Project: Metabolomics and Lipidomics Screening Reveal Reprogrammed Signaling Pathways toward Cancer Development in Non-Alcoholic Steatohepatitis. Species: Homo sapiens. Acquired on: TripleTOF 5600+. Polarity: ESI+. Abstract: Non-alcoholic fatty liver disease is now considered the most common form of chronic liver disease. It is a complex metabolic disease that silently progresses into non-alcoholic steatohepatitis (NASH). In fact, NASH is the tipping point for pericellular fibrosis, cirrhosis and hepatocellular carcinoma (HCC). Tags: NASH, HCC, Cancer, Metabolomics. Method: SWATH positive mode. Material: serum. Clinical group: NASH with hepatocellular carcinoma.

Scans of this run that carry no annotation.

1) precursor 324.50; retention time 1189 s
{"m_z": [81.068, 112.895, 147.080, 149.133, 181.085, 186.220, 197.922, 277.215, 281.247, 283.262, 295.225, 300.351, 301.141, 304.298, 305.298, 310.311, 317.115, 321.241],
 "relInt": [17, 18, 46, 19, 22, 31, 22, 17, 51, 23, 27, 100, 39, 61, 22, 18, 77, 28]}

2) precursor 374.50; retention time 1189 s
{"m_z": [129.053, 149.024, 163.074, 227.130, 305.252, 319.268, 329.251, 331.262, 343.264, 347.257, 349.275, 353.208, 355.270, 358.369, 361.272, 365.191, 365.280, 371.304],
 "relInt": [19, 100, 21, 45, 24, 19, 29, 50, 22, 20, 29, 21, 26, 33, 25, 30, 25, 34]}

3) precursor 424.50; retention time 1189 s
{"m_z": [221.153, 271.153, 371.293, 375.316, 383.297, 385.313, 387.327, 389.338, 391.296, 397.297, 401.303, 403.324, 409.304, 411.324, 413.339, 414.332, 419.307, 421.332],
 "relInt": [38, 80, 42, 41, 39, 56, 88, 76, 62, 81, 92, 83, 64, 58, 77, 60, 100, 46]}

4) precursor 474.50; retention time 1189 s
{"m_z": [223.168, 341.018, 391.339, 403.336, 411.324, 413.339, 427.320, 429.336, 431.352, 441.319, 445.330, 447.345, 449.361, 458.345, 459.335, 461.323, 463.340, 465.356],
 "relInt": [100, 56, 52, 53, 60, 67, 61, 79, 74, 80, 100, 93, 65, 52, 42, 48, 100, 86]}

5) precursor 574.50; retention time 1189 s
{"m_z": [519.405, 551.340, 555.358, 557.367, 558.381, 559.305, 559.399, 560.381, 561.299, 562.328, 563.332, 565.348, 567.329, 568.331, 569.331, 569.425, 571.340, 572.346],
 "relInt": [30, 19, 19, 20, 13, 16, 29, 11, 13, 30, 22, 17, 100, 33, 26, 12, 28, 12]}

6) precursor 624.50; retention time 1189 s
{"m_z": [355.069, 356.066, 603.400, 604.388, 605.387, 606.372, 609.452, 610.185, 611.179, 611.356, 612.181, 612.360, 613.187, 613.360, 617.375, 617.430, 619.415, 621.412],
 "relInt": [58, 23, 29, 17, 18, 17, 16, 72, 63, 100, 43, 38, 21, 34, 24, 29, 19, 18]}

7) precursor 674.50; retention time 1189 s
{"m_z": [157.123, 429.091, 653.423, 655.386, 656.382, 656.495, 657.397, 657.494, 658.495, 659.395, 660.412, 661.427, 662.427, 663.418, 664.434, 665.434, 666.465, 667.480],
 "relInt": [12, 12, 11, 78, 18, 100, 23, 43, 19, 21, 12, 60, 20, 32, 20, 23, 48, 15]}

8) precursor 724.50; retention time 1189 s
{"m_z": [184.075, 702.407, 703.437, 703.540, 704.430, 705.451, 706.419, 706.490, 707.527, 708.496, 709.445, 711.460, 713.416, 716.494, 717.491, 719.549, 721.444, 722.503],
 "relInt": [30, 37, 44, 30, 36, 39, 27, 48, 41, 31, 47, 33, 27, 26, 44, 35, 29, 100]}

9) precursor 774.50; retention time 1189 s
{"m_z": [184.072, 281.048, 749.521, 751.622, 752.499, 753.483, 754.487, 757.378, 758.216, 758.442, 759.228, 760.208, 761.527, 763.429, 766.540, 767.509, 767.581, 771.482],
 "relInt": [33, 29, 24, 26, 38, 100, 36, 28, 68, 26, 62, 51, 32, 22, 85, 50, 22, 22]}

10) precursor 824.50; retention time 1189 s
{"m_z": [523.474, 537.480, 549.479, 551.501, 552.516, 577.514, 804.541, 808.742, 809.472, 810.553, 810.729, 811.522, 812.527, 815.433, 820.587, 821.603, 822.704, 822.770],
 "relInt": [37, 37, 61, 59, 37, 83, 39, 37, 41, 40, 46, 52, 50, 38, 100, 82, 62, 42]}

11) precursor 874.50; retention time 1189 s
{"m_z": [678.384, 851.600, 852.487, 855.333, 856.532, 857.535, 858.563, 861.489, 862.591, 864.519, 864.633, 864.752, 865.627, 866.506, 868.662, 869.570, 870.049, 870.564],
 "relInt": [46, 56, 52, 47, 97, 45, 80, 74, 61, 62, 100, 66, 64, 55, 43, 45, 52, 62]}

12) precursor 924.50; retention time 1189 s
{"m_z": [692.372, 812.305, 814.285, 900.539, 901.485, 902.005, 906.287, 906.617, 907.266, 908.273, 908.650, 913.563, 918.531, 920.472, 921.497, 922.005, 922.668, 922.712],
 "relInt": [34, 40, 27, 28, 32, 32, 32, 28, 62, 46, 67, 32, 28, 28, 46, 100, 36, 27]}

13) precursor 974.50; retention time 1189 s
{"m_z": [470.571, 507.331, 694.395, 902.197, 916.145, 952.674, 953.553, 954.428, 956.595, 956.676, 958.626, 959.498, 961.579, 964.555, 966.613, 968.516, 969.865, 971.492],
 "relInt": [57, 70, 57, 62, 58, 100, 74, 59, 86, 52, 96, 67, 82, 52, 52, 71, 82, 82]}

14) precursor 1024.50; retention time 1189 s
{"m_z": [521.319, 545.304, 546.340, 601.336, 1000.898, 1003.388, 1004.442, 1006.515, 1008.142, 1009.669, 1013.471, 1013.669, 1014.471, 1015.568, 1016.524, 1017.605, 1019.578, 1022.640],
 "relInt": [49, 48, 62, 48, 49, 74, 47, 91, 56, 71, 100, 53, 97, 62, 56, 56, 62, 57]}

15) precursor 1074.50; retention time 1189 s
{"m_z": [562.327, 583.278, 1050.517, 1051.608, 1052.885, 1053.547, 1054.580, 1054.710, 1055.460, 1056.308, 1059.417, 1060.681, 1061.625, 1065.455, 1066.551, 1068.588, 1069.555, 1070.822],
 "relInt": [38, 35, 47, 35, 53, 41, 35, 35, 41, 59, 100, 44, 91, 47, 38, 41, 53, 65]}

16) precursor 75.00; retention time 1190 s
{"m_z": [50.013, 53.003, 53.038, 56.049, 58.866, 59.050, 60.050, 60.080, 61.031, 65.040, 67.055, 69.046, 70.066, 72.044, 72.080, 73.064],
 "relInt": [3, 12, 6, 8, 2, 100, 7, 2, 17, 3, 2, 20, 6, 5, 7, 4]}

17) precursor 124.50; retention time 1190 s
{"m_z": [58.066, 59.050, 59.072, 65.039, 72.081, 73.065, 77.038, 80.050, 91.055, 93.039, 93.058, 94.066, 108.080, 114.091, 118.087, 120.083, 121.032, 122.099],
 "relInt": [56, 81, 24, 52, 22, 57, 25, 17, 22, 16, 25, 19, 29, 24, 100, 21, 46, 22]}

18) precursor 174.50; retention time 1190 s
{"m_z": [65.038, 73.066, 77.039, 121.028, 127.058, 130.069, 135.047, 135.105, 149.024, 150.027, 151.110, 158.100, 158.154, 159.093, 161.098, 162.116, 163.129, 172.109],
 "relInt": [14, 14, 14, 16, 13, 16, 24, 15, 74, 16, 13, 14, 100, 18, 13, 21, 14, 13]}

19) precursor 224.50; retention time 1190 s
{"m_z": [77.037, 91.054, 93.070, 107.084, 119.086, 121.026, 145.101, 149.023, 159.068, 163.148, 173.081, 177.127, 205.158, 206.165, 217.106, 219.174, 220.182, 222.118],
 "relInt": [16, 24, 25, 18, 20, 20, 21, 100, 25, 17, 16, 18, 93, 22, 18, 20, 52, 18]}

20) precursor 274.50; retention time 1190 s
{"m_z": [57.069, 74.095, 121.027, 149.021, 150.024, 205.084, 256.296],
 "relInt": [5, 5, 3, 100, 40, 6, 4]}

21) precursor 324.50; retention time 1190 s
{"m_z": [112.893, 121.105, 147.080, 149.021, 186.218, 281.246, 300.352, 301.136, 304.299, 305.305, 307.151, 307.245, 312.364, 314.339, 317.111, 318.121, 321.236, 322.246],
 "relInt": [23, 21, 50, 24, 30, 50, 100, 98, 56, 32, 28, 20, 31, 25, 75, 20, 36, 20]}

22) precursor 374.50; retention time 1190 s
{"m_z": [149.024, 163.076, 227.129, 305.249, 319.266, 325.265, 331.265, 347.266, 349.277, 355.080, 358.368, 359.381, 361.270, 363.302, 365.260, 367.264, 370.291, 371.308],
 "relInt": [100, 30, 56, 28, 33, 21, 62, 22, 33, 26, 57, 22, 26, 22, 21, 25, 33, 44]}

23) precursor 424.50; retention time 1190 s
{"m_z": [149.023, 221.154, 271.155, 385.309, 387.329, 389.343, 391.288, 397.295, 401.291, 403.324, 405.333, 409.294, 413.336, 414.316, 415.292, 419.269, 419.313, 421.327],
 "relInt": [56, 55, 71, 42, 78, 58, 57, 100, 38, 56, 38, 43, 69, 71, 48, 40, 46, 62]}

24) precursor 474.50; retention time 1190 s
{"m_z": [223.169, 315.180, 341.016, 391.334, 401.331, 413.341, 427.321, 429.091, 429.333, 431.351, 441.319, 445.331, 447.346, 458.352, 461.323, 463.338, 464.339, 465.352],
 "relInt": [55, 46, 53, 48, 44, 50, 66, 43, 65, 64, 69, 89, 86, 43, 68, 100, 48, 91]}

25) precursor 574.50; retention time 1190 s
{"m_z": [501.401, 519.401, 550.386, 551.368, 555.363, 556.368, 557.380, 559.314, 559.386, 561.305, 562.330, 562.421, 563.336, 567.333, 568.331, 569.320, 569.435, 571.353],
 "relInt": [13, 40, 18, 33, 18, 15, 22, 17, 29, 17, 27, 15, 28, 100, 42, 36, 13, 24]}

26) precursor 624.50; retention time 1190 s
{"m_z": [221.085, 355.071, 356.067, 601.382, 603.418, 604.390, 605.364, 607.434, 610.191, 611.187, 611.356, 612.188, 612.356, 613.185, 613.355, 616.188, 617.428, 619.417],
 "relInt": [19, 71, 32, 23, 20, 22, 35, 19, 100, 70, 76, 50, 37, 28, 22, 18, 44, 20]}

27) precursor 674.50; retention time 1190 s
{"m_z": [341.020, 429.087, 655.383, 656.394, 656.499, 657.372, 657.506, 658.389, 660.431, 661.436, 662.442, 663.418, 664.415, 665.453, 666.474, 667.468, 669.407, 671.426],
 "relInt": [12, 22, 63, 26, 100, 18, 38, 17, 13, 35, 12, 32, 11, 20, 39, 20, 11, 11]}

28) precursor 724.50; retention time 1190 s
{"m_z": [184.073, 547.329, 700.398, 701.392, 702.555, 704.441, 705.432, 706.437, 706.526, 708.481, 710.404, 712.451, 713.383, 714.491, 717.472, 719.449, 719.510, 722.502],
 "relInt": [26, 20, 17, 36, 17, 32, 34, 21, 17, 26, 29, 22, 32, 18, 17, 21, 19, 100]}

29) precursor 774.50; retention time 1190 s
{"m_z": [281.051, 753.487, 754.473, 755.503, 757.401, 758.214, 759.221, 760.215, 760.554, 762.234, 763.438, 763.497, 766.526, 767.392, 767.523, 768.507, 769.523, 770.353],
 "relInt": [47, 100, 77, 67, 47, 84, 97, 69, 60, 55, 44, 54, 96, 46, 51, 85, 56, 43]}

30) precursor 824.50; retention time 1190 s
{"m_z": [801.490, 802.569, 803.439, 804.052, 804.616, 805.424, 809.509, 810.568, 811.535, 814.556, 817.352, 817.495, 818.541, 820.512, 820.598, 821.457, 821.591, 822.607],
 "relInt": [26, 46, 32, 28, 26, 33, 33, 52, 35, 31, 25, 28, 35, 27, 100, 30, 75, 36]}

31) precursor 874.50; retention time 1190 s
{"m_z": [472.576, 658.438, 854.600, 855.552, 856.513, 860.475, 860.604, 861.629, 862.463, 863.516, 864.622, 865.515, 866.513, 868.495, 869.567, 870.067, 870.568, 871.532],
 "relInt": [44, 44, 55, 100, 57, 38, 38, 42, 55, 79, 88, 51, 43, 55, 47, 39, 38, 73]}

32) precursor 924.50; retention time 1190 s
{"m_z": [470.575, 525.318, 565.264, 678.412, 750.346, 902.045, 902.616, 904.610, 907.255, 908.477, 912.422, 912.506, 916.507, 918.539, 920.550, 920.643, 922.022, 922.570],
 "relInt": [42, 49, 61, 52, 47, 52, 39, 41, 56, 67, 43, 56, 39, 63, 100, 39, 70, 41]}

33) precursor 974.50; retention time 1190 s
{"m_z": [505.359, 545.314, 692.359, 922.260, 956.642, 957.507, 957.600, 958.161, 958.979, 959.536, 960.587, 962.514, 962.656, 965.553, 967.728, 968.576, 972.201, 972.661],
 "relInt": [54, 53, 54, 56, 100, 50, 78, 57, 57, 60, 78, 57, 57, 82, 71, 64, 64, 50]}

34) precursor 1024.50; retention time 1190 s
{"m_z": [547.237, 563.225, 581.257, 1003.506, 1004.636, 1005.408, 1005.658, 1011.671, 1013.474, 1014.479, 1015.497, 1016.647, 1017.508, 1017.671, 1018.635, 1019.637, 1021.614, 1021.677],
 "relInt": [35, 36, 41, 30, 34, 31, 50, 40, 100, 31, 62, 52, 46, 39, 58, 85, 33, 35]}

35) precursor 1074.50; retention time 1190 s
{"m_z": [1051.584, 1052.832, 1053.589, 1056.178, 1058.583, 1059.688, 1061.667, 1064.577, 1065.944, 1066.108, 1066.369, 1066.645, 1067.556, 1067.655, 1068.818, 1070.655, 1071.660, 1072.598],
 "relInt": [46, 73, 73, 69, 66, 58, 50, 61, 61, 61, 46, 46, 100, 69, 69, 42, 46, 62]}

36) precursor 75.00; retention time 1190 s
{"m_z": [51.022, 53.003, 53.038, 55.055, 58.064, 58.070, 59.050, 60.047, 60.081, 61.029, 65.041, 69.045, 70.065, 72.080],
 "relInt": [3, 20, 4, 8, 3, 3, 100, 8, 4, 8, 2, 19, 18, 10]}

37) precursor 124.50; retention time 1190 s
{"m_z": [58.066, 59.050, 59.073, 65.038, 72.082, 73.065, 77.039, 78.042, 89.064, 91.054, 107.072, 108.080, 109.075, 114.093, 118.087, 120.082, 121.029, 122.096],
 "relInt": [40, 74, 20, 58, 17, 53, 29, 13, 14, 28, 12, 19, 11, 12, 100, 12, 29, 37]}

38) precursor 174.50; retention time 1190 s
{"m_z": [59.050, 65.037, 73.064, 77.038, 91.054, 93.068, 102.091, 107.079, 117.061, 121.029, 128.060, 135.043, 149.022, 149.122, 158.154, 159.156, 162.110, 163.125],
 "relInt": [24, 15, 24, 29, 39, 14, 15, 21, 15, 18, 21, 32, 56, 15, 100, 14, 19, 24]}

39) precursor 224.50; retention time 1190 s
{"m_z": [91.051, 93.068, 111.114, 141.000, 145.099, 149.022, 159.063, 161.131, 171.106, 177.052, 205.081, 205.158, 207.168, 208.158, 210.159, 217.109, 219.175, 220.178],
 "relInt": [12, 13, 11, 11, 14, 84, 26, 12, 12, 19, 13, 100, 15, 13, 11, 20, 18, 45]}

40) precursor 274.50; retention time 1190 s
{"m_z": [57.070, 74.096, 121.028, 149.024, 150.026, 205.088, 256.300, 270.280],
 "relInt": [5, 7, 5, 100, 14, 8, 5, 2]}

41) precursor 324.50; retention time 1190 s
{"m_z": [112.896, 147.080, 186.222, 199.172, 279.231, 281.248, 282.249, 295.226, 299.261, 300.352, 301.141, 304.304, 305.297, 309.254, 317.116, 317.209, 318.119, 321.239],
 "relInt": [30, 52, 28, 34, 34, 96, 27, 31, 34, 100, 71, 84, 32, 35, 84, 31, 28, 54]}

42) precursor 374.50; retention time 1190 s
{"m_z": [149.024, 163.075, 227.128, 299.160, 319.260, 331.263, 333.276, 337.271, 343.266, 347.252, 349.272, 353.270, 355.071, 358.368, 365.189, 365.266, 367.287, 370.293],
 "relInt": [100, 27, 62, 31, 43, 80, 27, 24, 31, 38, 47, 24, 26, 39, 29, 35, 28, 27]}

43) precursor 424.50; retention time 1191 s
{"m_z": [221.152, 271.151, 385.312, 387.326, 389.339, 390.341, 397.293, 399.302, 401.307, 403.315, 405.330, 406.273, 407.333, 413.266, 413.335, 414.333, 419.308, 421.323],
 "relInt": [45, 90, 43, 72, 100, 40, 68, 36, 56, 41, 37, 40, 51, 41, 65, 71, 77, 61]}

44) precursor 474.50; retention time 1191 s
{"m_z": [223.168, 341.015, 403.331, 413.336, 427.319, 429.332, 431.349, 432.352, 441.320, 445.114, 445.330, 447.344, 449.359, 458.346, 459.321, 463.338, 464.342, 465.352],
 "relInt": [51, 40, 40, 32, 38, 46, 44, 31, 59, 33, 67, 63, 46, 45, 31, 100, 35, 66]}

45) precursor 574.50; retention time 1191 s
{"m_z": [501.397, 519.409, 550.389, 551.367, 553.405, 554.429, 555.351, 556.369, 557.371, 559.390, 562.330, 563.337, 565.333, 567.331, 568.334, 569.327, 571.342, 572.346],
 "relInt": [12, 28, 19, 36, 15, 12, 27, 18, 24, 27, 27, 31, 19, 100, 40, 40, 40, 15]}

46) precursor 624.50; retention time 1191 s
{"m_z": [221.082, 355.071, 356.072, 603.412, 604.385, 605.408, 607.383, 609.461, 610.189, 611.187, 611.356, 612.180, 612.357, 613.185, 613.346, 616.174, 619.399, 621.413],
 "relInt": [16, 57, 21, 13, 16, 19, 20, 15, 100, 64, 75, 39, 49, 30, 23, 14, 17, 19]}

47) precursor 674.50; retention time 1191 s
{"m_z": [355.068, 429.093, 655.380, 656.382, 656.494, 657.369, 657.498, 658.398, 658.499, 659.397, 661.404, 662.424, 663.428, 664.454, 665.429, 666.465, 667.462, 671.422],
 "relInt": [13, 18, 70, 22, 100, 13, 34, 17, 14, 14, 47, 25, 27, 28, 20, 59, 15, 13]}

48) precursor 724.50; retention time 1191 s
{"m_z": [133.084, 613.171, 701.424, 703.377, 704.436, 705.398, 705.484, 707.427, 708.493, 709.477, 710.443, 711.413, 713.416, 714.405, 715.481, 716.432, 720.545, 722.509],
 "relInt": [25, 37, 47, 32, 70, 31, 42, 47, 40, 39, 48, 31, 42, 34, 34, 27, 35, 100]}

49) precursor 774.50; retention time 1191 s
{"m_z": [184.071, 751.480, 753.474, 754.476, 758.220, 758.541, 759.223, 759.580, 760.218, 760.551, 761.252, 761.491, 762.530, 765.468, 766.533, 767.470, 768.477, 769.469],
 "relInt": [28, 26, 100, 60, 71, 25, 76, 37, 31, 26, 39, 28, 28, 33, 67, 48, 23, 29]}

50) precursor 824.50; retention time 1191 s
{"m_z": [801.491, 803.336, 804.493, 807.535, 808.438, 808.580, 810.550, 811.518, 812.528, 813.522, 814.563, 815.529, 815.717, 816.519, 816.726, 820.599, 821.440, 821.592],
 "relInt": [58, 35, 30, 30, 33, 33, 54, 53, 30, 53, 53, 41, 34, 30, 35, 100, 35, 44]}

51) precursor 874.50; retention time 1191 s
{"m_z": [676.399, 736.364, 738.344, 854.582, 855.432, 855.555, 856.557, 858.136, 860.593, 861.538, 864.615, 865.046, 865.513, 865.636, 866.499, 867.560, 869.563, 871.486],
 "relInt": [27, 27, 29, 39, 26, 56, 31, 28, 37, 36, 69, 34, 33, 49, 33, 25, 50, 100]}

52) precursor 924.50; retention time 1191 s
{"m_z": [503.342, 605.273, 812.289, 828.244, 900.555, 905.518, 906.240, 908.266, 908.643, 909.274, 909.506, 910.215, 913.537, 915.541, 920.483, 922.016, 922.663, 922.954],
 "relInt": [42, 57, 55, 43, 45, 94, 97, 54, 83, 43, 58, 61, 45, 50, 50, 100, 73, 59]}

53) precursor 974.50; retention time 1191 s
{"m_z": [505.349, 509.275, 525.304, 529.339, 597.243, 672.427, 951.548, 957.073, 957.619, 959.158, 959.609, 960.505, 961.518, 963.545, 966.655, 967.698, 969.496, 972.580],
 "relInt": [48, 65, 51, 51, 41, 50, 51, 45, 100, 43, 46, 52, 60, 57, 49, 83, 49, 46]}

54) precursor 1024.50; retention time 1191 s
{"m_z": [521.332, 543.312, 546.355, 559.284, 1001.160, 1004.598, 1005.615, 1007.563, 1008.577, 1010.595, 1011.667, 1012.545, 1013.476, 1014.608, 1015.502, 1017.661, 1018.651, 1021.572],
 "relInt": [52, 50, 57, 38, 39, 36, 54, 100, 36, 37, 36, 55, 80, 36, 60, 60, 43, 53]}

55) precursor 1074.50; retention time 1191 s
{"m_z": [581.262, 1039.506, 1050.554, 1052.894, 1053.543, 1053.765, 1054.769, 1056.797, 1059.505, 1060.643, 1061.719, 1063.451, 1063.589, 1066.655, 1067.028, 1067.563, 1067.633, 1072.630],
 "relInt": [36, 43, 38, 38, 48, 54, 100, 33, 98, 41, 49, 41, 32, 46, 38, 33, 54, 57]}

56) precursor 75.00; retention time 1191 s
{"m_z": [51.022, 53.001, 53.038, 55.052, 58.030, 59.049, 60.052, 60.079, 61.027, 63.998, 65.037, 69.043, 70.065, 72.043, 72.079],
 "relInt": [3, 12, 8, 5, 3, 100, 11, 3, 7, 2, 4, 22, 10, 2, 5]}

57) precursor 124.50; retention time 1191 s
{"m_z": [58.065, 59.050, 59.074, 65.039, 72.082, 73.067, 77.039, 78.036, 79.055, 91.056, 93.058, 107.075, 109.077, 114.093, 118.087, 119.090, 121.030, 122.094],
 "relInt": [47, 68, 24, 53, 15, 40, 16, 14, 15, 24, 13, 16, 12, 14, 100, 15, 44, 17]}

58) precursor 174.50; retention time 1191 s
{"m_z": [59.048, 73.065, 91.054, 93.069, 102.090, 105.067, 121.028, 129.069, 131.090, 133.097, 135.045, 135.100, 149.022, 150.026, 158.091, 158.153, 161.098, 162.111],
 "relInt": [14, 16, 15, 15, 22, 17, 15, 13, 16, 16, 13, 20, 70, 17, 16, 100, 18, 20]}

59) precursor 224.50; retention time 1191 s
{"m_z": [91.053, 93.068, 105.070, 119.081, 121.028, 121.101, 129.069, 133.099, 135.081, 145.098, 149.022, 159.067, 177.125, 179.123, 205.158, 207.173, 217.106, 220.180],
 "relInt": [19, 23, 15, 18, 15, 15, 21, 19, 15, 24, 100, 24, 19, 15, 85, 34, 28, 30]}

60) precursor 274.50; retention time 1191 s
{"m_z": [57.070, 74.097, 121.029, 149.024, 150.027, 205.086, 256.301, 270.283],
 "relInt": [5, 6, 4, 100, 13, 9, 3, 3]}

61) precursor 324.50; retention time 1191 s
{"m_z": [95.086, 147.081, 186.223, 277.214, 279.237, 281.251, 299.262, 300.356, 301.141, 301.217, 304.303, 307.253, 309.199, 314.288, 317.117, 317.224, 321.243, 322.250],
 "relInt": [20, 32, 21, 26, 25, 60, 20, 100, 59, 21, 62, 28, 22, 18, 47, 24, 44, 22]}

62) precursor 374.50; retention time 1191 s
{"m_z": [149.025, 227.129, 267.001, 319.264, 331.265, 333.266, 345.283, 347.262, 348.265, 349.276, 350.285, 355.067, 358.369, 363.311, 365.264, 367.288, 370.298, 371.301],
 "relInt": [100, 66, 27, 29, 66, 37, 29, 33, 26, 36, 26, 31, 48, 27, 26, 29, 28, 37]}

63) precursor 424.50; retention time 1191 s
{"m_z": [221.153, 271.154, 373.279, 385.310, 387.324, 389.339, 391.290, 397.299, 401.319, 403.326, 405.335, 406.266, 407.340, 411.323, 413.263, 413.342, 414.319, 419.308],
 "relInt": [45, 100, 40, 42, 72, 91, 84, 93, 45, 78, 76, 41, 65, 54, 42, 86, 82, 77]}

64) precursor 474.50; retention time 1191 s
{"m_z": [223.169, 279.227, 341.018, 403.320, 413.339, 427.316, 429.335, 431.349, 441.317, 445.330, 447.343, 449.360, 458.347, 459.315, 461.323, 463.337, 464.346, 465.353],
 "relInt": [34, 30, 44, 39, 53, 45, 56, 55, 64, 69, 67, 37, 40, 40, 47, 100, 34, 65]}

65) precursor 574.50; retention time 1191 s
{"m_z": [473.328, 519.405, 550.385, 551.378, 553.353, 555.359, 557.376, 559.285, 559.383, 560.394, 561.318, 562.330, 563.331, 567.333, 568.336, 569.325, 571.342, 572.349],
 "relInt": [18, 26, 23, 39, 16, 19, 22, 20, 45, 17, 18, 30, 23, 100, 44, 32, 50, 18]}

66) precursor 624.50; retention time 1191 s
{"m_z": [221.085, 355.070, 356.069, 605.387, 607.368, 609.444, 610.189, 611.185, 611.358, 612.183, 612.352, 613.180, 613.352, 614.368, 617.408, 618.430, 619.422, 621.399],
 "relInt": [19, 79, 27, 38, 20, 19, 93, 58, 100, 43, 43, 23, 33, 23, 39, 18, 19, 28]}

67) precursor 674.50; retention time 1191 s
{"m_z": [341.016, 429.095, 655.385, 656.399, 656.496, 657.366, 657.497, 658.380, 658.498, 659.397, 661.419, 663.437, 664.447, 665.439, 666.469, 667.479, 670.397, 671.409],
 "relInt": [10, 18, 69, 20, 100, 10, 41, 10, 12, 10, 30, 27, 9, 21, 48, 20, 10, 9]}

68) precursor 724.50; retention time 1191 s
{"m_z": [547.342, 659.225, 701.397, 703.459, 703.541, 704.438, 705.480, 706.532, 707.329, 707.474, 709.445, 710.458, 711.406, 714.438, 715.440, 716.504, 719.421, 722.504],
 "relInt": [34, 30, 61, 32, 26, 49, 100, 38, 26, 45, 49, 34, 26, 23, 24, 29, 23, 74]}

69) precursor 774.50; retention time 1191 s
{"m_z": [184.074, 591.355, 752.482, 753.481, 754.488, 755.458, 756.478, 758.228, 759.232, 759.433, 760.220, 761.236, 761.539, 766.530, 767.538, 768.417, 768.510, 771.487],
 "relInt": [20, 17, 23, 100, 54, 18, 39, 59, 26, 24, 27, 19, 27, 29, 32, 18, 26, 18]}

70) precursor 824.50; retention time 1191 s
{"m_z": [355.078, 635.380, 657.203, 801.453, 807.535, 808.543, 809.493, 810.595, 811.569, 812.609, 813.515, 813.646, 814.613, 815.537, 816.471, 817.499, 820.603, 821.603],
 "relInt": [44, 53, 46, 58, 60, 45, 52, 58, 52, 62, 62, 56, 45, 60, 68, 95, 100, 87]}

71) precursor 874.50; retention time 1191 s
{"m_z": [662.429, 738.347, 851.548, 852.655, 855.541, 856.540, 857.543, 858.835, 860.571, 863.464, 865.616, 866.608, 867.449, 868.579, 869.572, 870.515, 871.467, 871.600],
 "relInt": [50, 42, 74, 88, 75, 78, 47, 55, 45, 50, 100, 40, 40, 58, 83, 55, 41, 73]}

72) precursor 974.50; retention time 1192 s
{"m_z": [546.350, 562.276, 636.448, 900.187, 952.679, 953.569, 954.536, 955.401, 957.546, 958.153, 960.153, 961.482, 963.537, 965.524, 967.606, 969.592, 970.623, 971.598],
 "relInt": [31, 31, 29, 39, 82, 41, 32, 34, 54, 57, 100, 62, 41, 28, 36, 48, 41, 60]}

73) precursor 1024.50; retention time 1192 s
{"m_z": [543.316, 562.318, 956.130, 1001.728, 1001.999, 1006.810, 1010.554, 1010.719, 1011.687, 1013.477, 1014.459, 1015.444, 1016.582, 1017.667, 1018.631, 1019.771, 1020.501, 1021.623],
 "relInt": [34, 48, 34, 70, 39, 57, 33, 44, 40, 100, 44, 49, 35, 40, 80, 35, 33, 67]}

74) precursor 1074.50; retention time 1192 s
{"m_z": [521.315, 562.311, 583.261, 946.197, 1053.528, 1054.751, 1055.501, 1061.667, 1061.840, 1062.651, 1063.607, 1065.404, 1065.655, 1066.627, 1068.190, 1068.635, 1069.626, 1070.906],
 "relInt": [43, 42, 34, 65, 42, 46, 50, 31, 38, 77, 58, 31, 100, 46, 31, 97, 62, 31]}
